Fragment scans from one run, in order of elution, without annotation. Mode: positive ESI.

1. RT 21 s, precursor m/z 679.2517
peak_list <- data.frame(mz = c(337.1027, 338.1074, 365.1340, 366.1404),
  abundance = c(53, 13, 100, 19))

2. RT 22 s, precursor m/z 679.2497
peak_list <- data.frame(mz = c(337.1035, 338.1015, 365.1353, 366.1361, 367.1401),
  abundance = c(51, 9, 100, 22, 5))

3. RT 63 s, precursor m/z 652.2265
peak_list <- data.frame(mz = c(337.1028, 338.1078, 339.1051),
  abundance = c(100, 28, 16))

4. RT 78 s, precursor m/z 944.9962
peak_list <- data.frame(mz = c(234.0805, 337.1042, 338.1062, 434.0957, 438.9662, 458.1271, 576.7161, 659.3130, 661.8802, 762.8374, 868.7562, 874.7027, 908.7612),
  abundance = c(43, 100, 40, 38, 49, 48, 39, 38, 56, 39, 39, 52, 39))

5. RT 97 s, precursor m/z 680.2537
peak_list <- data.frame(mz = c(105.0331, 211.0893, 233.0269, 262.8936, 337.1025, 338.1160, 339.1260, 365.1342, 366.1367, 572.9489, 580.7090, 585.0870, 607.6566, 611.6403),
  abundance = c(5, 4, 5, 5, 47, 6, 6, 100, 20, 7, 6, 5, 4, 4))

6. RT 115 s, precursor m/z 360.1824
peak_list <- data.frame(mz = c(77.0444, 105.0327, 105.0819, 163.0756, 164.9223, 184.0438, 215.0034, 217.0731, 220.9886, 227.0934, 249.8757, 279.2158, 305.9063, 313.2206, 317.1974, 331.1812, 331.2120, 333.2396),
  abundance = c(11, 100, 7, 42, 6, 7, 7, 9, 9, 6, 11, 7, 7, 7, 6, 7, 7, 7))

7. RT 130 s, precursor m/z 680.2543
peak_list <- data.frame(mz = c(304.8216, 337.1017, 337.2461, 338.1028, 365.1346, 366.1375, 421.9221, 467.8370, 495.7070, 508.7854, 519.2050, 546.3557, 644.0472, 645.9108),
  abundance = c(5, 19, 5, 5, 100, 14, 4, 5, 6, 6, 7, 5, 6, 5))

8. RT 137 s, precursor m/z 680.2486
peak_list <- data.frame(mz = c(183.1027, 201.0771, 337.1049, 338.1062, 339.1040, 365.1344, 366.1364, 400.8964, 423.9406, 432.9113, 452.9180, 460.7767, 484.9657, 521.5116, 584.6652, 640.7821, 644.8586, 661.2260),
  abundance = c(7, 6, 36, 5, 5, 100, 25, 6, 6, 6, 7, 5, 6, 7, 6, 6, 6, 7))

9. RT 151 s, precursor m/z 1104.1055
peak_list <- data.frame(mz = c(183.0993, 184.1023, 225.1144, 233.0810, 235.0595, 337.1020, 338.1043, 365.1412, 366.1368, 767.0607, 776.7346, 797.1700, 906.8182, 943.9974, 970.8618, 998.6229, 1072.3496),
  abundance = c(100, 12, 5, 5, 6, 12, 9, 8, 6, 4, 5, 5, 5, 10, 5, 5, 6))

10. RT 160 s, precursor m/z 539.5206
peak_list <- data.frame(mz = c(112.0420, 225.1101, 326.2030, 337.1031, 338.1102, 339.2523, 340.0133, 373.0930, 403.2124, 409.0529, 412.0561, 465.9489, 480.4878, 489.5103, 489.9831, 496.2680, 497.1171, 507.5052),
  abundance = c(8, 6, 7, 100, 24, 7, 8, 8, 6, 6, 6, 6, 7, 8, 6, 6, 7, 8))

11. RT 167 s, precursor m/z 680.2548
peak_list <- data.frame(mz = c(337.1071, 338.1099, 365.1349, 366.1350, 396.2184, 465.3208),
  abundance = c(60, 18, 100, 33, 4, 5))

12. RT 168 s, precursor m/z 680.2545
peak_list <- data.frame(mz = c(261.1078, 337.1039, 338.1096, 365.1360, 366.1384),
  abundance = c(4, 67, 17, 100, 32))

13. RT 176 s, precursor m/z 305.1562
peak_list <- data.frame(mz = c(95.0455, 104.9990, 131.0201, 137.0564, 146.9734, 147.9860, 152.9750, 154.9328, 161.0778, 173.0510, 197.0140, 207.0499, 209.0219, 217.8600, 221.0577, 235.0531, 246.0697, 305.1560),
  abundance = c(8, 9, 8, 7, 7, 8, 9, 8, 9, 8, 7, 7, 7, 11, 11, 7, 10, 100))

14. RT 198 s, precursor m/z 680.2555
peak_list <- data.frame(mz = c(337.1030, 338.1051, 365.1351, 366.1379),
  abundance = c(45, 9, 100, 25))

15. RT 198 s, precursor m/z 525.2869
peak_list <- data.frame(mz = c(164.9245, 197.0164, 207.1037, 209.0855, 267.1475, 269.1599, 281.1379, 316.9394, 337.0983, 338.1122, 343.0547, 366.1445, 371.2609, 392.0065, 412.2090, 444.8975, 523.2644, 525.2872),
  abundance = c(4, 4, 4, 4, 4, 5, 6, 4, 15, 7, 4, 4, 4, 4, 5, 4, 7, 100))

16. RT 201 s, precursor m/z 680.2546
peak_list <- data.frame(mz = c(337.1028, 338.1094, 365.1350, 366.1400, 367.1375),
  abundance = c(52, 6, 100, 30, 5))

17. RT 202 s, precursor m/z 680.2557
peak_list <- data.frame(mz = c(337.1047, 338.1115, 365.1345, 366.1361),
  abundance = c(54, 16, 100, 24))

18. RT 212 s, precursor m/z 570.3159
peak_list <- data.frame(mz = c(129.1072, 149.0627, 182.0820, 189.0940, 242.0411, 249.1165, 255.0091, 284.0913, 292.0377, 323.1378, 324.9258, 325.1630, 337.1007, 370.1244, 412.9681, 498.2514, 527.0891, 570.3126),
  abundance = c(6, 6, 6, 7, 6, 41, 6, 6, 5, 6, 6, 6, 10, 7, 6, 6, 6, 100))

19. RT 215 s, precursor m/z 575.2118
peak_list <- data.frame(mz = c(175.0938, 181.0383, 233.0775, 249.1075, 261.1064, 263.1235, 265.1342, 267.1624, 269.1244, 285.1606, 312.9195, 329.1559, 337.1031, 365.1366, 366.1358, 372.0476, 560.1803, 575.2068),
  abundance = c(9, 10, 17, 9, 29, 16, 17, 14, 10, 9, 9, 19, 73, 76, 21, 10, 12, 100))

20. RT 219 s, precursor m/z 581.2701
peak_list <- data.frame(mz = c(267.1554, 268.1584, 337.1019),
  abundance = c(100, 13, 11))

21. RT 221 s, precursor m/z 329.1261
peak_list <- data.frame(mz = c(105.0344, 120.0480, 129.0240, 129.0427, 137.0922, 149.0585, 151.0741, 159.0407, 161.0308, 179.0980, 183.0373, 189.0477, 199.0573, 205.1179, 208.9652, 211.0672, 215.0615, 311.1120),
  abundance = c(56, 9, 8, 7, 8, 100, 9, 10, 9, 8, 8, 8, 8, 9, 10, 9, 9, 7))

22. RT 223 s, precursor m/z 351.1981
peak_list <- data.frame(mz = c(114.0398, 131.0463, 133.0794, 134.0867, 135.0766, 146.0594, 158.9000, 160.0423, 162.0410, 165.9926, 191.0828, 201.0811, 218.0669, 253.1080, 257.0680, 261.1147, 275.1916, 349.1797),
  abundance = c(24, 8, 11, 9, 9, 14, 9, 100, 8, 9, 12, 8, 10, 9, 8, 8, 9, 31))

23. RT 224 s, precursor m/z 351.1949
peak_list <- data.frame(mz = c(111.0454, 114.0367, 140.0737, 144.0704, 152.1156, 160.0429, 161.0446, 166.0921, 191.0779, 215.0192, 223.0832, 226.0632, 229.1375, 236.0498, 240.1026, 331.2195, 337.1283, 349.1556),
  abundance = c(7, 55, 9, 9, 8, 100, 12, 8, 20, 14, 14, 8, 9, 8, 10, 9, 8, 8))

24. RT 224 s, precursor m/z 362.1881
peak_list <- data.frame(mz = c(94.0715, 105.0335, 106.0377, 111.9881, 117.0685, 131.0469, 163.0747, 164.0782, 173.0575, 173.0987, 176.0238, 181.0482, 200.0722, 214.9982, 225.0402, 246.0388, 275.0289, 333.1305),
  abundance = c(7, 84, 11, 7, 13, 7, 100, 25, 7, 7, 7, 35, 9, 7, 7, 7, 7, 8))

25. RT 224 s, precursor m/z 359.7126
peak_list <- data.frame(mz = c(105.0332, 133.0821, 135.1190, 137.0832, 145.0481, 148.1176, 156.0671, 161.0590, 163.0748, 164.0360, 181.0475, 197.0093, 201.0729, 216.1240, 243.1119, 259.0830, 264.8503, 332.1211),
  abundance = c(70, 9, 7, 11, 7, 7, 7, 12, 100, 7, 21, 7, 12, 10, 9, 18, 8, 9))

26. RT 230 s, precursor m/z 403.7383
peak_list <- data.frame(mz = c(89.0584, 167.0704, 177.1152, 181.0450, 193.0971, 196.0937, 203.0652, 217.0878, 240.1104, 253.0620, 259.0929, 272.1544, 282.0911, 293.0884, 315.0825, 321.0797, 330.1089, 369.1260),
  abundance = c(100, 45, 82, 44, 55, 44, 45, 81, 65, 50, 45, 41, 42, 53, 94, 52, 84, 60))

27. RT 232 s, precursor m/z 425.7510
peak_list <- data.frame(mz = c(89.0592, 102.0671, 133.0846, 150.0644, 167.0637, 177.1117, 178.1173, 179.1240, 181.0529, 210.0905, 223.1324, 249.0384, 265.1707, 277.1054, 295.0958, 313.0590, 385.1018, 423.2350),
  abundance = c(57, 30, 100, 24, 40, 56, 24, 28, 30, 25, 25, 26, 32, 28, 31, 26, 32, 30))

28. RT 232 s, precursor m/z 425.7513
peak_list <- data.frame(mz = c(89.0604, 133.0844, 134.0914, 149.0582, 167.0666, 175.0932, 177.1113, 180.9856, 188.1044, 214.0509, 235.0806, 240.1103, 246.1001, 253.0874, 271.1043, 277.0935, 423.1930, 424.2022),
  abundance = c(50, 100, 20, 21, 25, 21, 99, 52, 19, 23, 23, 19, 21, 24, 20, 19, 22, 33))

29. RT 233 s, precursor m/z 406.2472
peak_list <- data.frame(mz = c(89.0592, 129.0917, 133.0886, 177.1054, 193.0350, 220.9803, 233.0942, 235.0840, 239.0792, 257.0285, 265.0270, 272.1505, 273.1481, 295.0697, 306.9569, 317.1232, 345.1219, 366.0588),
  abundance = c(16, 11, 10, 9, 12, 17, 11, 10, 20, 10, 10, 100, 32, 9, 9, 12, 11, 10))

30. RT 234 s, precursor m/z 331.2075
peak_list <- data.frame(mz = c(93.0713, 105.0338, 106.0322, 110.9752, 117.0356, 149.0591, 149.1191, 150.0362, 150.0613, 163.1102, 168.0744, 191.0837, 207.0548, 229.0791, 245.0669, 311.0756, 329.1959, 331.2122),
  abundance = c(5, 75, 8, 6, 4, 100, 6, 5, 13, 4, 6, 6, 5, 6, 5, 5, 5, 27))

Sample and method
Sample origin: Homo sapiens
Acquired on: maXis
Study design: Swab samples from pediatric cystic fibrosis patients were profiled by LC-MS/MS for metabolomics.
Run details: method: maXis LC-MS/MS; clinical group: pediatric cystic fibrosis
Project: Pediatric CF samples
Repository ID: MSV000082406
